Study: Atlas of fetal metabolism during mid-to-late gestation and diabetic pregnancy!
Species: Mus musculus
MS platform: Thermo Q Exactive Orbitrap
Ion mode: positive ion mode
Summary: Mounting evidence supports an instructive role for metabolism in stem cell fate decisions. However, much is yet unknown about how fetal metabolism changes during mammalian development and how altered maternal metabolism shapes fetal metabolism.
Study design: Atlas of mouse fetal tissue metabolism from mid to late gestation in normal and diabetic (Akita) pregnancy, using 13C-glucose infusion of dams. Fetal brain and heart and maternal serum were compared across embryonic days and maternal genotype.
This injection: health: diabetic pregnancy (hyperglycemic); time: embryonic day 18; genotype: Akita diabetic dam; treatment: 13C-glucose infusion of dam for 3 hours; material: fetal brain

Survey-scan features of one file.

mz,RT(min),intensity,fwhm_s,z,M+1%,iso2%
207.113,4.08,4.7e4,19,-,-,-
212.137,4.08,4.2e4,54,-,-,-
107.049,4.08,4.2e4,22,-,-,-
288.155,4.08,4.2e4,38,-,-,-
180.032,4.08,3.7e4,28,-,-,-
212.109,4.08,3.6e4,60,-,-,-
91.054,4.08,3.5e4,22,-,-,-
203.103,4.08,3.4e4,83,-,-,-
144.081,4.08,3.3e4,22,-,-,-
548.295,4.08,3.2e4,22,-,-,-
95.061,4.08,3.1e4,47,-,-,-
77.038,4.08,3.0e4,25,-,-,-
212.050,4.08,2.9e4,44,-,-,-
454.119,4.08,2.8e4,25,-,-,-
188.037,4.08,2.7e4,32,-,-,-
449.009,4.08,2.4e4,13,-,-,-
300.174,4.08,2.3e4,28,-,-,-
371.031,4.08,2.3e4,25,-,-,-
171.088,4.08,2.2e4,54,-,-,-
196.080,4.08,2.1e4,128,-,-,-
158.065,4.08,1.9e4,19,-,-,-
121.078,4.08,1.9e4,22,-,-,-
198.043,4.08,1.8e4,22,-,-,-
166.112,4.13,1.9e5,25,-,-,-
212.061,4.13,1.5e5,31,-,-,-
88.076,4.13,1.3e5,118,-,-,-
212.014,4.13,1.3e5,25,-,-,-
193.095,4.13,1.1e5,76,-,-,-
478.146,4.13,1.1e5,31,1,17,-
245.076,4.13,1.0e5,28,-,-,-
212.179,4.13,8.4e4,22,-,-,-
113.035,4.13,8.3e4,31,-,-,-
184.118,4.13,7.9e4,28,-,-,-
114.034,4.13,6.9e4,19,-,-,-
120.046,4.13,5.6e4,16,-,-,-
152.038,4.13,4.4e4,31,-,-,-
141.021,4.13,4.4e4,28,-,-,-
302.159,4.13,3.7e4,22,-,-,-
244.063,4.13,3.7e4,25,-,-,-
138.055,4.13,3.6e4,44,-,-,-
327.155,4.13,3.5e4,22,-,-,-
247.092,4.13,3.1e4,28,-,-,-
324.128,4.13,2.9e4,50,-,-,-
150.076,4.13,2.8e4,31,-,-,-
301.139,4.13,2.2e4,32,-,-,-
227.102,4.13,2.2e4,86,-,-,-
526.217,4.13,2.1e4,19,-,-,-
164.074,4.13,1.9e4,19,-,-,-
201.052,4.13,1.7e4,32,-,-,-
394.188,4.13,1.6e4,41,-,-,-
517.202,4.13,1.6e4,16,-,-,-
79.054,4.13,1.5e4,13,-,-,-
119.070,4.19,7.0e4,25,-,-,-
212.081,4.19,4.4e4,28,-,-,-
269.074,4.19,4.2e4,28,-,-,-
258.081,4.19,3.7e4,25,-,-,-
214.064,4.19,2.4e4,38,-,-,-
255.134,4.19,2.3e4,28,-,-,-
329.084,4.19,1.9e4,19,-,-,-
135.067,4.19,1.9e4,118,-,-,-
361.139,4.19,1.4e4,25,-,-,-
166.107,4.24,1.0e5,19,-,-,-
330.059,4.24,7.2e4,32,-,-,-
227.139,4.24,5.2e4,44,-,-,-
252.124,4.24,4.2e4,19,-,-,-
254.140,4.24,3.0e4,19,-,-,-
101.060,4.24,2.1e4,16,-,-,-
250.104,4.29,8.1e4,22,-,-,-
212.174,4.29,6.3e4,32,-,-,-
129.102,4.29,5.9e4,19,-,-,-
362.120,4.29,5.6e4,19,-,-,-
271.140,4.29,3.7e4,28,-,-,-
200.128,4.29,3.6e4,47,-,-,-
208.098,4.29,3.5e4,25,-,-,-
137.060,4.29,3.2e4,16,-,-,-
212.111,4.29,2.9e4,41,-,-,-
158.081,4.34,1.0e5,47,-,-,-
307.151,4.34,9.4e4,38,-,-,-
148.097,4.34,8.8e4,32,-,-,-
154.072,4.34,7.5e4,19,-,-,-
176.092,4.34,6.9e4,76,-,-,-
297.180,4.34,5.4e4,16,-,-,-
293.170,4.34,4.4e4,19,-,-,-
227.114,4.34,3.7e4,31,-,-,-
352.123,4.34,2.9e4,35,-,-,-
186.087,4.34,2.5e4,35,-,-,-
194.048,4.34,2.1e4,12,-,-,-
133.079,4.34,2.1e4,118,-,-,-
182.104,4.34,1.8e4,16,-,-,-
169.133,4.34,1.7e4,102,-,-,-
168.087,4.34,1.6e4,25,-,-,-
131.107,4.34,1.4e4,19,-,-,-
138.043,4.39,2.1e5,25,-,-,-
137.088,4.39,1.2e5,28,-,-,-
137.040,4.39,1.1e5,19,-,-,-
137.063,4.39,1.0e5,22,-,-,-
137.041,4.39,9.5e4,19,-,-,-
137.028,4.39,8.3e4,19,-,-,-
268.175,4.39,8.0e4,19,-,-,-
233.113,4.39,5.9e4,38,-,-,-
601.333,4.39,3.9e4,41,-,-,-
164.037,4.39,3.4e4,22,-,-,-
350.144,4.39,3.3e4,25,-,-,-
298.185,4.39,3.0e4,13,-,-,-
231.108,4.39,2.9e4,25,-,-,-
119.035,4.39,2.6e4,22,-,-,-
299.126,4.39,2.5e4,12,-,-,-
180.102,4.39,2.3e4,128,-,-,-
302.207,4.39,2.3e4,25,-,-,-
480.161,4.39,2.0e4,25,-,-,-
239.102,4.39,1.8e4,25,-,-,-
137.003,4.45,1.6e5,25,-,-,-
205.120,4.45,1.3e5,19,-,-,-
273.084,4.45,1.3e5,28,-,-,-
269.137,4.45,6.5e4,28,-,-,-
144.056,4.45,5.9e4,25,-,-,-
173.128,4.45,5.8e4,47,-,-,-
263.196,4.45,5.6e4,32,-,-,-
205.118,4.45,5.5e4,69,-,-,-
275.159,4.45,4.7e4,28,-,-,-
137.068,4.45,3.9e4,25,-,-,-
232.129,4.45,3.7e4,35,-,-,-
144.120,4.45,3.6e4,31,-,-,-
444.269,4.45,3.3e4,25,-,-,-
253.129,4.45,2.9e4,34,-,-,-
263.160,4.45,2.7e4,13,-,-,-
184.058,4.45,2.6e4,47,-,-,-
141.113,4.45,2.2e4,32,-,-,-
147.101,4.45,2.1e4,19,-,-,-
115.123,4.45,2.0e4,31,-,-,-
225.145,4.45,1.9e4,16,-,-,-
175.002,4.50,2.7e5,31,1,7,12
132.060,4.50,2.3e5,25,1,18,-
345.130,4.50,2.3e5,25,1,15,-
192.065,4.50,1.5e5,25,-,-,-
231.074,4.50,1.4e5,32,-,-,-
132.124,4.50,1.2e5,13,-,-,-
204.165,4.50,1.1e5,35,-,-,-
200.176,4.50,9.0e4,19,-,-,-
137.029,4.50,7.6e4,41,-,-,-
136.076,4.50,5.2e4,25,-,-,-
221.092,4.50,5.1e4,28,-,-,-
144.147,4.50,4.4e4,28,-,-,-
268.155,4.50,3.6e4,16,-,-,-
176.066,4.50,3.5e4,38,-,-,-
168.077,4.50,3.4e4,25,-,-,-
311.039,4.50,3.4e4,25,-,-,-
416.259,4.50,2.3e4,19,-,-,-
86.118,4.50,2.2e4,19,-,-,-
267.133,4.55,1.7e5,38,-,-,-
364.136,4.55,1.5e5,31,1,14,-
197.078,4.55,7.8e4,25,-,-,-
420.179,4.55,5.6e4,22,-,-,-
455.187,4.55,4.1e4,25,-,-,-
300.120,4.55,3.8e4,25,-,-,-
144.083,4.55,3.7e4,25,-,-,-
409.068,4.55,3.5e4,25,-,-,-
89.108,4.55,2.6e4,66,-,-,-
342.310,4.55,2.6e4,13,-,-,-
200.054,4.55,2.0e4,22,-,-,-
85.028,4.61,1.6e5,25,-,-,-
198.087,4.61,1.5e5,28,-,-,-
186.112,4.61,9.8e4,35,-,-,-
102.067,4.61,9.4e4,32,-,-,-
416.205,4.61,8.7e4,16,-,-,-
377.117,4.61,7.2e4,22,-,-,-
127.123,4.61,7.0e4,19,-,-,-
206.139,4.61,6.1e4,16,-,-,-
121.107,4.61,5.3e4,25,-,-,-
285.111,4.61,4.4e4,16,-,-,-
165.086,4.61,4.2e4,19,-,-,-
427.181,4.61,3.4e4,13,-,-,-
268.187,4.61,3.0e4,19,-,-,-
152.070,4.61,2.7e4,41,-,-,-
214.126,4.61,2.3e4,25,-,-,-
74.097,4.61,1.9e4,41,-,-,-
222.107,4.66,2.0e5,35,-,-,-
204.110,4.66,1.6e5,16,-,-,-
204.083,4.66,1.4e5,25,-,-,-
202.118,4.66,1.4e5,35,-,-,-
204.161,4.66,1.0e5,41,-,-,-
122.069,4.66,9.8e4,25,-,-,-
132.112,4.66,8.8e4,44,-,-,-
132.090,4.66,7.3e4,32,-,-,-
514.311,4.66,6.9e4,38,-,-,-
205.157,4.66,6.7e4,31,-,-,-
184.060,4.66,5.0e4,35,-,-,-
175.999,4.66,4.8e4,19,-,-,-
197.981,4.66,3.7e4,16,-,-,-
210.079,4.66,3.6e4,35,-,-,-
119.083,4.71,2.4e5,9,-,-,-
133.099,4.71,1.9e5,44,-,-,-
133.108,4.71,1.1e5,41,-,-,-
204.138,4.71,9.5e4,22,-,-,-
145.049,4.71,8.8e4,35,-,-,-
132.110,4.71,8.0e4,19,-,-,-
204.099,4.71,7.2e4,29,-,-,-
413.141,4.71,7.0e4,25,-,-,-
307.093,4.71,6.8e4,22,-,-,-
244.089,4.71,6.7e4,29,-,-,-
132.115,4.71,6.2e4,35,-,-,-
322.160,4.71,5.4e4,25,-,-,-
121.037,4.71,5.1e4,22,-,-,-
257.053,4.71,4.9e4,35,-,-,-
266.124,4.71,4.0e4,34,-,-,-
121.059,4.71,3.8e4,16,-,-,-
387.086,4.71,3.3e4,22,-,-,-
370.233,4.76,2.5e5,41,1,22,-
118.080,4.76,1.9e5,22,-,-,-
132.081,4.76,1.5e5,47,-,-,-
132.109,4.76,1.3e5,44,-,-,-
204.104,4.76,1.2e5,32,-,-,-
118.050,4.76,1.2e5,31,-,-,-
132.092,4.76,1.0e5,32,-,-,-
134.109,4.76,9.7e4,41,-,-,-
164.092,4.76,6.6e4,69,-,-,-
427.108,4.76,5.5e4,19,-,-,-
137.089,4.76,5.0e4,59,-,-,-
174.112,4.76,4.9e4,35,-,-,-
100.111,4.76,4.6e4,13,-,-,-
477.172,4.76,4.1e4,12,-,-,-
166.097,4.76,2.5e4,44,-,-,-
118.105,4.82,2.0e5,25,-,-,-
221.104,4.82,1.5e5,35,-,-,-
321.201,4.82,7.6e4,22,-,-,-
204.080,4.82,6.7e4,32,-,-,-
106.086,4.82,3.3e4,103,-,-,-
312.110,4.82,2.9e4,38,-,-,-
130.050,4.87,2.6e5,44,-,-,-
132.096,4.87,1.7e5,47,-,-,-
268.103,4.87,1.3e5,31,-,-,-
368.148,4.87,1.0e5,16,-,-,-
193.155,4.87,8.8e4,22,-,-,-
405.158,4.87,8.7e4,35,-,-,-
353.201,4.87,6.6e4,32,-,-,-
190.082,4.87,5.3e4,28,-,-,-
172.040,4.87,5.1e4,19,-,-,-
194.022,4.87,3.9e4,25,-,-,-
184.064,4.87,3.0e4,31,-,-,-
357.187,4.87,3.0e4,28,-,-,-
86.088,4.87,2.3e4,28,-,-,-
211.069,4.92,2.2e5,28,1,14,-
150.037,4.92,2.1e5,31,-,-,-
338.137,4.92,1.7e5,25,-,-,-
187.108,4.92,1.4e5,34,-,-,-
150.083,4.92,7.5e4,28,-,-,-
102.055,4.92,7.2e4,31,-,-,-
559.150,4.92,6.8e4,22,-,-,-
388.189,4.92,6.7e4,28,-,-,-
398.166,4.92,4.6e4,16,-,-,-
332.096,4.92,3.7e4,13,-,-,-
307.043,4.97,2.5e5,31,1,18,-
341.135,4.97,1.6e5,25,1,20,-
176.139,4.97,8.5e4,34,-,-,-
288.191,4.97,4.3e4,34,-,-,-
363.141,4.97,4.1e4,22,-,-,-
280.138,4.97,3.9e4,41,-,-,-
502.157,4.97,3.2e4,28,-,-,-
171.076,4.97,3.1e4,31,-,-,-
392.148,4.97,2.9e4,25,-,-,-
439.193,4.97,2.7e4,28,-,-,-
150.106,5.03,2.5e5,22,1,12,-
172.060,5.03,1.2e5,28,-,-,-
150.066,5.03,7.5e4,28,-,-,-
423.183,5.03,7.0e4,60,-,-,-
150.032,5.03,5.5e4,28,-,-,-
248.124,5.03,2.9e4,22,-,-,-
131.053,5.03,2.4e4,25,-,-,-
150.040,5.08,1.6e5,28,-,-,-
205.175,5.08,1.1e5,19,-,-,-
205.019,5.08,9.7e4,22,-,-,-
393.177,5.08,9.7e4,19,-,-,-
431.168,5.08,7.6e4,15,-,-,-
212.083,5.08,7.6e4,12,-,-,-
205.068,5.08,6.7e4,16,-,-,-
495.159,5.08,4.9e4,15,-,-,-
188.098,5.08,4.5e4,22,-,-,-
150.010,5.13,2.4e5,19,-,-,-
243.053,5.13,1.9e5,22,-,-,-
138.098,5.13,1.8e5,22,-,-,-
144.081,5.13,1.7e5,28,-,-,-
258.108,5.13,1.3e5,22,-,-,-
138.036,5.13,1.3e5,22,-,-,-
170.060,5.13,8.1e4,28,-,-,-
354.147,5.13,6.4e4,22,-,-,-
249.061,5.13,5.5e4,19,-,-,-
272.097,5.13,2.9e4,28,-,-,-
280.263,5.13,2.6e4,40,-,-,-
143.072,5.13,2.5e4,16,-,-,-
336.192,5.13,2.4e4,19,-,-,-
90.055,5.13,1.5e4,22,-,-,-
138.072,5.18,1.8e5,25,-,-,-
372.151,5.18,1.5e5,34,-,-,-
159.091,5.18,1.3e5,28,-,-,-
218.113,5.18,1.0e5,25,-,-,-
138.060,5.18,9.4e4,25,-,-,-
118.065,5.18,8.4e4,50,-,-,-
375.202,5.18,6.9e4,25,-,-,-
106.050,5.18,6.9e4,25,-,-,-
136.042,5.18,6.3e4,22,-,-,-
308.160,5.18,6.3e4,25,-,-,-
205.106,5.18,6.1e4,25,-,-,-
206.095,5.18,5.9e4,59,-,-,-
199.063,5.18,5.4e4,31,-,-,-
336.176,5.18,5.4e4,28,-,-,-
201.087,5.18,5.1e4,25,-,-,-
138.032,5.18,3.7e4,25,-,-,-
443.228,5.18,3.6e4,22,-,-,-
208.190,5.18,3.4e4,37,-,-,-
129.066,5.18,3.4e4,22,-,-,-
217.107,5.18,3.0e4,56,-,-,-
354.132,5.18,2.7e4,22,-,-,-
160.076,5.18,2.1e4,12,-,-,-
205.082,5.23,2.4e5,25,1,11,-
213.123,5.23,2.2e5,81,-,-,-
245.160,5.23,1.4e5,25,-,-,-
205.063,5.23,1.0e5,22,-,-,-
147.076,5.23,7.5e4,40,-,-,-
310.175,5.23,5.2e4,19,-,-,-
227.063,5.23,5.1e4,28,-,-,-
191.055,5.23,4.4e4,22,-,-,-
261.180,5.23,3.3e4,25,-,-,-
275.159,5.23,3.3e4,19,-,-,-
406.181,5.23,3.2e4,46,-,-,-
205.137,5.23,3.2e4,19,-,-,-
189.113,5.23,2.7e4,37,-,-,-
266.102,5.23,2.7e4,12,-,-,-
244.117,5.23,2.7e4,40,-,-,-
142.086,5.23,2.4e4,31,-,-,-
329.004,5.23,2.4e4,28,-,-,-
352.123,5.23,2.3e4,18,-,-,-
224.185,5.23,2.1e4,37,-,-,-
290.268,5.23,1.8e4,18,-,-,-
350.102,5.28,2.4e5,18,-,-,-
315.158,5.28,2.4e5,31,1,14,-
332.146,5.28,1.7e5,18,-,-,-
146.081,5.28,1.5e5,21,-,-,-
512.173,5.28,1.5e5,15,-,-,-
212.059,5.28,1.4e5,37,-,-,-
448.182,5.28,1.1e5,21,-,-,-
261.144,5.28,8.2e4,31,-,-,-
184.071,5.28,7.7e4,25,-,-,-
138.077,5.28,4.3e4,18,-,-,-
182.048,5.28,4.3e4,12,-,-,-
295.128,5.28,3.9e4,22,-,-,-
342.201,5.28,3.3e4,18,-,-,-
121.040,5.28,2.7e4,15,-,-,-
159.076,5.28,2.0e4,15,-,-,-
74.097,5.28,1.5e4,34,-,-,-
304.115,5.34,1.6e5,15,-,-,-
131.089,5.34,1.5e5,9,-,-,-
401.096,5.34,1.3e5,15,-,-,-
192.050,5.34,8.1e4,25,-,-,-
445.060,5.34,5.5e4,19,-,-,-
232.117,5.34,5.4e4,25,-,-,-
111.055,5.34,5.0e4,96,-,-,-
164.067,5.34,4.8e4,37,-,-,-
371.157,5.34,3.7e4,15,-,-,-
244.191,5.34,3.4e4,28,-,-,-
227.113,5.34,3.1e4,31,-,-,-
426.186,5.34,2.8e4,15,-,-,-
252.144,5.34,2.6e4,49,-,-,-
257.124,5.34,2.6e4,31,-,-,-
104.059,5.34,2.5e4,34,-,-,-
212.075,5.34,2.5e4,31,-,-,-
146.027,5.34,2.2e4,24,-,-,-
256.263,5.34,1.9e4,34,-,-,-
221.092,5.34,1.8e4,21,-,-,-
444.137,5.39,2.5e5,19,1,20,-
218.078,5.39,2.1e5,22,-,-,-
423.078,5.39,1.9e5,19,-,-,-
434.121,5.39,1.9e5,24,1,19,-
224.112,5.39,1.7e5,31,-,-,-
266.074,5.39,1.6e5,34,-,-,-
212.014,5.39,1.3e5,40,-,-,-
212.084,5.39,1.2e5,56,-,-,-
217.154,5.39,1.2e5,25,-,-,-
212.131,5.39,1.1e5,12,-,-,-
212.112,5.39,9.2e4,21,-,-,-
213.094,5.39,8.9e4,62,-,-,-
188.128,5.39,6.0e4,31,-,-,-
217.068,5.39,5.8e4,28,-,-,-
239.008,5.39,5.6e4,25,-,-,-
245.016,5.39,5.6e4,24,-,-,-
348.141,5.39,5.6e4,15,-,-,-
279.029,5.39,5.1e4,15,-,-,-
301.011,5.39,4.7e4,24,-,-,-
466.118,5.39,4.3e4,15,-,-,-
359.184,5.39,4.1e4,19,-,-,-
212.137,5.39,3.8e4,56,-,-,-
322.160,5.39,3.5e4,15,-,-,-
104.043,5.39,3.5e4,25,-,-,-
197.058,5.39,3.2e4,37,-,-,-
386.166,5.39,3.1e4,12,-,-,-
260.069,5.39,3.1e4,12,-,-,-
203.102,5.39,3.0e4,40,-,-,-
228.195,5.39,2.8e4,53,-,-,-
214.126,5.39,2.8e4,50,-,-,-
212.117,5.39,2.8e4,22,-,-,-
758.566,5.39,2.5e4,25,-,-,-
